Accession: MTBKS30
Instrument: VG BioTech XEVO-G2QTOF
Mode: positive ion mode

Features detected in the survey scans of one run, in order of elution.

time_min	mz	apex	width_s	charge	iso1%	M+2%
1.81	130.007	3.8e2	10	-	-	-
1.81	278.126	2.2e2	10	-	-	-
1.81	328.123	1.3e2	8	-	-	-
1.83	415.208	6.8e2	6	1	26	-
1.83	158.002	6.6e2	18	-	-	-
1.83	166.072	5.8e2	3	-	-	-
1.83	188.066	4.4e2	8	-	-	-
1.83	188.056	4.2e2	5	-	-	-
1.83	632.250	4.2e2	5	-	-	-
1.83	93.070	4.0e2	5	-	-	-
1.83	498.202	3.1e2	5	-	-	-
1.83	130.088	1.7e2	7	-	-	-
1.84	171.062	1.7e2	6	-	-	-
1.87	128.107	3.1e2	4	-	-	-
1.87	145.047	1.8e2	7	-	-	-
1.87	102.013	1.8e2	18	-	-	-
1.88	206.102	7.4e2	6	-	-	-
1.88	237.087	3.3e2	6	-	-	-
1.88	188.129	3.0e2	3	-	-	-
1.88	169.978	1.9e2	7	-	-	-
1.89	268.105	6.8e2	7	-	-	-
1.89	269.147	2.3e2	4	-	-	-
1.89	204.086	1.8e2	8	-	-	-
1.89	189.036	1.8e2	5	-	-	-
1.89	399.069	1.8e2	4	-	-	-
1.89	98.062	1.6e2	5	-	-	-
1.89	212.092	1.5e2	4	-	-	-
1.90	276.106	7.5e2	4	-	-	-
1.90	171.030	2.2e2	6	-	-	-
1.90	251.143	2.2e2	5	-	-	-
1.90	153.054	2.1e2	7	-	-	-
1.90	129.018	2.1e2	7	-	-	-
1.90	146.167	1.7e2	4	-	-	-
1.90	83.010	1.5e2	3	-	-	-
1.91	152.056	5.8e2	6	-	-	-
1.91	115.038	2.1e2	5	-	-	-
1.91	277.018	1.4e2	5	-	-	-
1.92	161.044	3.9e2	5	-	-	-
1.92	171.993	2.8e2	3	-	-	-
1.92	172.066	2.2e2	3	-	-	-
1.92	200.126	2.0e2	4	-	-	-
1.92	294.122	1.8e2	6	-	-	-
1.93	125.023	7.1e2	5	-	-	-
1.93	171.064	5.3e2	3	-	-	-
1.93	130.966	5.2e2	9	-	-	-
1.93	130.122	5.2e2	4	-	-	-
1.93	202.179	5.1e2	4	-	-	-
1.93	138.054	3.2e2	8	-	-	-
1.93	200.130	2.8e2	3	-	-	-
1.93	245.003	2.7e2	4	-	-	-
1.93	189.040	2.6e2	5	-	-	-
1.93	294.117	2.0e2	7	-	-	-
1.93	299.075	1.4e2	3	-	-	-
1.93	206.009	1.3e2	5	-	-	-
1.93	605.241	1.3e2	4	-	-	-
1.94	256.155	8.3e2	8	-	-	-
1.94	153.018	4.0e2	5	-	-	-
1.94	619.216	2.7e2	5	-	-	-
1.94	182.986	2.5e2	8	-	-	-
1.94	349.956	1.9e2	5	-	-	-
1.94	187.079	1.8e2	6	-	-	-
1.94	341.138	1.8e2	4	-	-	-
1.94	139.039	1.8e2	4	-	-	-
1.94	193.068	1.5e2	3	-	-	-
1.94	242.161	2.1e2	3	-	-	-
1.94	186.958	1.8e2	10	-	-	-
1.94	183.068	1.6e2	3	-	-	-
1.94	267.097	1.6e2	2	-	-	-
1.95	230.162	2.2e2	3	-	-	-
1.95	178.087	2.2e2	4	-	-	-
1.95	144.038	1.5e2	6	-	-	-
1.97	113.963	2.6e2	2	-	-	-
1.97	165.048	1.7e2	4	-	-	-
1.97	174.052	1.5e2	6	-	-	-
1.97	244.083	1.3e2	9	-	-	-
1.97	216.085	1.3e2	4	-	-	-
1.97	199.987	1.2e2	7	-	-	-
1.97	170.081	3.4e2	4	-	-	-
1.97	202.952	2.7e2	12	-	-	-
1.97	138.058	2.2e2	8	-	-	-
1.98	273.112	5.5e2	5	1	22	-
1.98	165.055	3.5e2	4	-	-	-
1.98	353.093	1.9e2	5	-	-	-
1.98	146.058	1.8e2	5	-	-	-
1.98	151.040	1.4e2	5	-	-	-
1.98	183.064	3.8e2	4	-	-	-
1.98	137.059	3.1e2	6	-	-	-
1.98	198.080	2.4e2	5	-	-	-
1.98	412.039	1.8e2	4	-	-	-
1.98	138.089	1.7e2	4	-	-	-
1.98	249.128	1.3e2	7	-	-	-
2.01	150.054	7.9e2	6	-	-	-
2.01	273.099	2.1e2	4	-	-	-
2.02	355.103	3.9e2	6	-	-	-
2.02	204.089	3.7e2	5	-	-	-
2.02	558.219	3.2e2	3	-	-	-
2.02	247.105	3.1e2	5	-	-	-
2.02	145.049	1.8e2	10	-	-	-
2.04	230.107	2.9e2	3	-	-	-
2.04	144.138	2.4e2	5	-	-	-
2.04	397.161	2.2e2	6	-	-	-
2.04	232.093	2.0e2	7	-	-	-
2.04	478.235	1.4e2	5	-	-	-
2.04	147.063	1.4e2	2	-	-	-
2.04	169.979	1.2e2	6	-	-	-
2.05	182.081	1.8e2	5	-	-	-
2.05	464.242	1.7e2	4	-	-	-
2.05	129.053	1.3e2	7	-	-	-
2.06	383.145	5.6e2	4	-	-	-
2.06	432.216	5.2e2	4	-	-	-
2.06	127.038	2.9e2	6	-	-	-
2.06	84.044	2.1e2	2	-	-	-
2.06	354.127	1.3e2	3	-	-	-
2.06	211.068	1.3e2	3	-	-	-
2.06	371.145	4.9e2	5	-	-	-
2.06	353.136	3.0e2	4	-	-	-
2.07	169.103	5.8e2	5	-	-	-
2.07	432.227	4.9e2	2	-	-	-
2.07	153.041	2.9e2	3	-	-	-
2.07	119.033	2.8e2	3	-	-	-
2.07	399.067	1.6e2	4	-	-	-
2.07	129.018	1.5e2	8	-	-	-
2.07	190.145	1.4e2	2	-	-	-
2.08	209.092	5.4e2	4	-	-	-
2.08	237.085	4.0e2	4	-	-	-
2.08	355.096	1.4e2	3	-	-	-
2.08	149.021	1.3e2	3	-	-	-
2.08	146.059	2.6e2	2	-	-	-
2.08	233.981	1.6e2	9	-	-	-
2.09	141.958	3.1e2	2	-	-	-
2.09	143.037	2.8e2	3	-	-	-
2.09	142.126	1.7e2	3	-	-	-
2.09	172.147	1.5e2	4	-	-	-
2.09	184.063	1.4e2	4	-	-	-
2.10	605.237	4.3e2	8	-	-	-
2.10	125.064	2.4e2	9	-	-	-
2.10	166.072	2.1e2	3	-	-	-
2.10	172.097	2.0e2	1	-	-	-
2.10	195.111	1.6e2	6	-	-	-
2.10	180.090	6.7e2	2	-	-	-
2.10	153.053	3.8e2	8	-	-	-
2.10	200.092	2.0e2	2	-	-	-
2.10	209.044	1.4e2	4	-	-	-
2.10	226.075	1.3e2	3	-	-	-
2.11	184.133	3.0e2	2	-	-	-
2.11	169.977	1.6e2	4	-	-	-
2.11	413.197	1.5e2	6	-	-	-
2.12	190.049	1.9e2	5	-	-	-
2.12	306.117	5.9e2	5	-	-	-
2.12	130.968	3.4e2	11	-	-	-
2.12	393.224	3.3e2	4	-	-	-
2.12	199.060	1.4e2	4	-	-	-
2.12	281.114	4.8e2	5	-	-	-
2.12	352.234	4.5e2	4	-	-	-
2.12	182.120	2.8e2	3	-	-	-
2.12	398.239	2.4e2	2	-	-	-
2.12	249.132	2.1e2	5	-	-	-
2.12	288.108	1.7e2	3	-	-	-
2.12	153.134	1.5e2	4	-	-	-
2.15	286.139	4.2e2	3	-	-	-
2.15	396.149	2.4e2	4	-	-	-
2.15	164.041	1.9e2	3	-	-	-
2.15	85.027	1.5e2	3	-	-	-
2.15	144.103	1.3e2	5	-	-	-
2.16	249.121	5.7e2	5	-	-	-
2.16	155.034	1.4e2	4	-	-	-
2.16	380.226	2.2e2	4	-	-	-
2.16	382.241	1.3e2	3	-	-	-
2.16	460.217	2.2e2	1	-	-	-
2.16	144.098	2.0e2	4	-	-	-
2.16	488.224	1.8e2	1	-	-	-
2.17	186.957	1.8e2	2	-	-	-
2.17	371.250	1.3e2	2	-	-	-
2.18	151.073	4.3e2	5	-	-	-
2.18	411.074	1.7e2	3	-	-	-
2.18	121.061	2.0e2	3	-	-	-
2.18	355.102	4.4e2	4	1	28	-
2.18	443.154	2.0e2	2	-	-	-
2.19	130.049	2.3e2	1	-	-	-
2.19	193.063	1.4e2	2	-	-	-
2.19	200.127	4.4e2	4	-	-	-
2.19	143.033	2.2e2	1	-	-	-
2.20	202.950	3.4e2	5	-	-	-
2.20	128.949	2.7e2	10	-	-	-
2.20	186.954	1.9e2	3	-	-	-
2.21	252.139	3.0e2	3	-	-	-
2.21	157.048	2.4e2	4	-	-	-
2.21	373.193	1.9e2	4	-	-	-
2.21	443.169	1.5e2	2	-	-	-
2.21	128.954	1.5e2	4	-	-	-
2.22	158.001	5.0e2	6	-	-	-
2.22	153.593	3.3e2	3	-	-	-
2.22	400.144	3.9e2	4	-	-	-
2.22	84.044	3.2e2	4	-	-	-
2.22	116.070	1.8e2	5	-	-	-
2.22	188.092	1.6e2	3	-	-	-
2.22	188.130	1.5e2	3	-	-	-
2.23	158.080	4.6e2	3	-	-	-
2.23	373.199	1.9e2	5	-	-	-
2.23	427.206	1.8e2	3	-	-	-
2.23	363.642	1.5e2	3	-	-	-
2.23	382.039	1.3e2	3	-	-	-
2.23	190.143	3.4e2	3	-	-	-
2.23	247.131	2.6e2	4	-	-	-
2.23	84.041	1.5e2	4	-	-	-
2.23	130.002	1.5e2	3	-	-	-
2.23	427.147	1.3e2	1	-	-	-
2.24	139.075	2.2e2	3	-	-	-
2.24	526.144	2.0e2	4	-	-	-
2.24	142.123	1.7e2	6	-	-	-
2.24	311.111	1.7e2	2	-	-	-
2.24	171.990	2.2e2	3	-	-	-
2.24	249.122	2.2e2	3	-	-	-
2.24	646.230	2.0e2	3	-	-	-
2.24	135.044	1.9e2	3	-	-	-
2.24	182.983	1.8e2	4	-	-	-
2.24	157.082	1.8e2	1	-	-	-
2.24	619.245	1.6e2	2	-	-	-
2.24	486.225	1.4e2	2	-	-	-
2.25	167.070	7.5e2	6	-	-	-
2.25	385.084	3.8e2	4	-	-	-
2.25	207.109	2.2e2	3	-	-	-
2.25	311.618	1.8e2	5	-	-	-
2.25	385.093	4.2e2	2	-	-	-
2.25	169.977	3.6e2	3	-	-	-
2.25	304.099	3.3e2	3	-	-	-
2.25	209.091	2.5e2	3	-	-	-
2.25	309.197	1.3e2	3	-	-	-
2.26	127.037	3.3e2	7	-	-	-
2.26	526.154	2.6e2	3	-	-	-
2.26	453.638	1.3e2	3	-	-	-
2.27	488.238	7.8e2	6	1	25	-
2.27	142.120	2.2e2	9	-	-	-
2.27	107.049	1.3e2	7	-	-	-
2.27	149.058	7.0e2	2	-	-	-
2.27	237.087	5.6e2	6	-	-	-
2.27	512.214	4.7e2	3	-	-	-
2.27	121.064	4.6e2	7	-	-	-
2.27	192.063	2.9e2	2	-	-	-
2.27	153.053	1.6e2	6	-	-	-
2.27	304.110	1.3e2	4	-	-	-
2.27	292.096	1.2e2	4	-	-	-
2.28	131.049	5.3e2	3	-	-	-
2.28	308.192	2.4e2	5	-	-	-
2.28	138.091	2.3e2	3	-	-	-
2.28	103.054	2.3e2	4	-	-	-
2.28	130.006	1.8e2	5	-	-	-
2.28	219.076	1.6e2	3	-	-	-
2.28	353.080	1.5e2	5	-	-	-
2.28	145.048	1.5e2	8	-	-	-
2.28	137.056	1.3e2	2	-	-	-
2.29	203.083	3.5e2	6	-	-	-
2.31	183.064	3.0e2	7	-	-	-
2.31	412.043	2.3e2	5	-	-	-
2.31	135.067	1.4e2	4	-	-	-
2.32	283.164	4.9e2	3	-	-	-
2.32	413.197	4.8e2	4	-	-	-
2.32	604.212	2.7e2	3	-	-	-
2.32	544.238	1.8e2	5	-	-	-
2.32	143.040	1.6e2	6	-	-	-
2.32	500.240	1.4e2	3	-	-	-
2.32	128.106	1.4e2	7	-	-	-
2.33	181.086	4.9e2	5	-	-	-
2.33	604.226	2.9e2	6	-	-	-
2.33	427.142	2.7e2	4	-	-	-
2.33	301.103	2.0e2	10	-	-	-
2.33	454.126	1.5e2	4	-	-	-
2.33	470.228	1.4e2	10	-	-	-
2.33	133.027	1.2e2	3	-	-	-
2.34	422.200	4.9e2	5	-	-	-
2.34	306.179	4.0e2	3	-	-	-
2.34	301.605	2.7e2	2	-	-	-
2.34	146.164	2.1e2	5	-	-	-
2.34	158.070	1.3e2	7	-	-	-
2.34	601.187	3.2e2	5	-	-	-
2.34	773.271	3.0e2	5	-	-	-
2.34	324.231	2.9e2	4	1	27	-
2.34	376.134	2.7e2	4	-	-	-
2.34	195.062	2.4e2	3	-	-	-
2.34	679.262	1.6e2	2	-	-	-
2.34	250.190	1.3e2	2	-	-	-
2.35	169.975	2.8e2	1	-	-	-
2.35	202.954	2.3e2	4	-	-	-
2.35	501.098	3.4e2	3	-	-	-
2.35	601.203	2.5e2	9	-	-	-
2.35	292.205	1.9e2	2	-	-	-
2.35	633.229	1.3e2	3	-	-	-
2.36	707.177	1.3e2	3	-	-	-
2.36	158.003	5.5e2	3	-	-	-
2.36	169.978	2.1e2	2	-	-	-
2.36	635.248	2.0e2	6	-	-	-
2.36	427.137	1.9e2	2	-	-	-
2.36	197.044	1.9e2	2	-	-	-
2.36	514.205	1.9e2	3	-	-	-
2.36	151.037	1.6e2	8	-	-	-
2.37	227.102	6.8e2	3	-	-	-
2.37	182.080	3.7e2	2	-	-	-
2.37	427.154	2.9e2	2	-	-	-
2.37	186.957	2.4e2	8	-	-	-
2.37	705.159	1.7e2	6	-	-	-
2.37	195.121	1.3e2	2	-	-	-
2.38	190.107	1.6e2	3	-	-	-
2.38	677.266	3.8e2	5	-	-	-
2.38	486.218	2.5e2	4	-	-	-
2.38	98.982	2.1e2	5	-	-	-
2.38	228.102	2.0e2	3	-	-	-
2.38	334.149	1.9e2	4	-	-	-
2.38	171.993	1.9e2	5	-	-	-
2.38	605.234	1.3e2	2	-	-	-
2.38	139.040	1.3e2	6	-	-	-
2.39	389.160	7.6e2	5	2	30	-
2.39	208.133	3.2e2	5	-	-	-
2.39	279.099	1.6e2	3	-	-	-
2.39	127.074	1.4e2	8	-	-	-
2.39	129.054	1.4e2	2	-	-	-
2.39	424.165	1.3e2	3	-	-	-
2.39	113.059	5.6e2	3	-	-	-
2.39	346.034	3.5e2	5	-	-	-
2.39	363.136	2.8e2	4	-	-	-
2.39	158.117	1.7e2	2	-	-	-
2.40	333.144	7.7e2	5	-	-	-
2.40	331.077	7.6e2	2	-	-	-
2.40	488.231	2.6e2	5	-	-	-
2.40	338.174	2.5e2	2	-	-	-
2.40	402.212	2.2e2	5	-	-	-
2.40	202.107	1.8e2	5	-	-	-
2.41	369.996	4.6e2	6	-	-	-
2.41	182.983	3.3e2	4	-	-	-
2.41	488.244	1.8e2	5	-	-	-
2.41	334.139	1.7e2	3	-	-	-
2.42	217.156	1.4e2	4	-	-	-
2.43	163.039	5.2e2	6	-	-	-
2.43	250.133	2.9e2	5	-	-	-
2.43	324.199	1.5e2	3	-	-	-
2.43	388.158	1.5e2	5	-	-	-
2.46	692.164	4.1e2	4	-	-	-
2.46	658.164	3.3e2	4	1	66	-
2.46	234.108	3.1e2	6	-	-	-
2.46	337.138	3.0e2	3	-	-	-
2.46	111.019	3.0e2	6	-	-	-
2.46	110.019	2.6e2	8	-	-	-
2.46	265.118	2.6e2	4	-	-	-
2.46	158.080	2.6e2	4	-	-	-
2.46	115.039	2.0e2	4	-	-	-
2.46	164.070	1.6e2	4	-	-	-
2.46	177.054	6.8e2	4	-	-	-
2.46	182.080	4.2e2	4	-	-	-
2.47	706.243	5.2e2	3	-	-	-
2.47	706.264	4.9e2	4	-	-	-
2.47	195.027	3.6e2	2	-	-	-
2.47	113.963	1.8e2	9	-	-	-
2.47	322.214	1.7e2	2	-	-	-
2.47	181.049	1.4e2	5	-	-	-
2.47	372.219	1.4e2	5	-	-	-
2.47	143.040	1.4e2	11	-	-	-
2.48	141.959	3.1e2	5	-	-	-
2.48	472.246	2.8e2	4	-	-	-
2.48	195.064	2.2e2	4	-	-	-
2.48	171.989	1.4e2	1	-	-	-
2.48	314.158	1.5e2	2	-	-	-
2.49	596.177	2.8e2	5	-	-	-
2.49	155.029	2.1e2	2	-	-	-
2.49	677.256	2.1e2	4	-	-	-
2.49	125.067	1.9e2	3	-	-	-
2.49	139.001	1.6e2	2	-	-	-
2.49	178.049	1.5e2	3	-	-	-
2.49	154.987	1.3e2	2	-	-	-
2.49	219.049	7.0e2	7	-	-	-
2.49	661.166	3.1e2	5	1	50	-
2.49	130.008	2.3e2	6	-	-	-
2.49	171.100	1.6e2	3	-	-	-
2.49	675.162	1.5e2	3	-	-	-
2.50	838.290	4.5e2	2	-	-	-
2.50	292.141	4.2e2	4	-	-	-
2.50	674.142	3.7e2	2	-	-	-
2.50	583.268	2.9e2	4	-	-	-
2.50	199.989	1.6e2	3	-	-	-
2.50	127.039	1.5e2	4	-	-	-
2.50	603.223	2.9e2	3	1	52	-
2.50	184.985	2.0e2	2	-	-	-
2.50	182.987	2.0e2	5	-	-	-
2.50	125.565	1.6e2	2	-	-	-
2.50	515.111	1.4e2	3	-	-	-
2.50	488.235	1.3e2	2	-	-	-
2.50	220.121	1.2e2	5	-	-	-
2.51	292.638	1.6e2	3	-	-	-
2.51	838.303	7.7e2	2	-	-	-
2.51	320.168	2.4e2	2	-	-	-
2.51	171.996	1.4e2	3	-	-	-
2.52	839.295	3.0e2	2	-	-	-
2.52	147.043	2.5e2	2	-	-	-
2.52	111.021	2.1e2	3	-	-	-
2.53	169.976	2.7e2	2	-	-	-
2.53	341.176	1.8e2	3	-	-	-
2.53	154.990	1.7e2	10	-	-	-
2.53	184.098	1.6e2	3	-	-	-
2.53	528.172	1.5e2	4	-	-	-
2.53	182.984	2.4e2	2	-	-	-
2.53	292.135	1.9e2	2	-	-	-
2.53	184.093	1.2e2	3	-	-	-
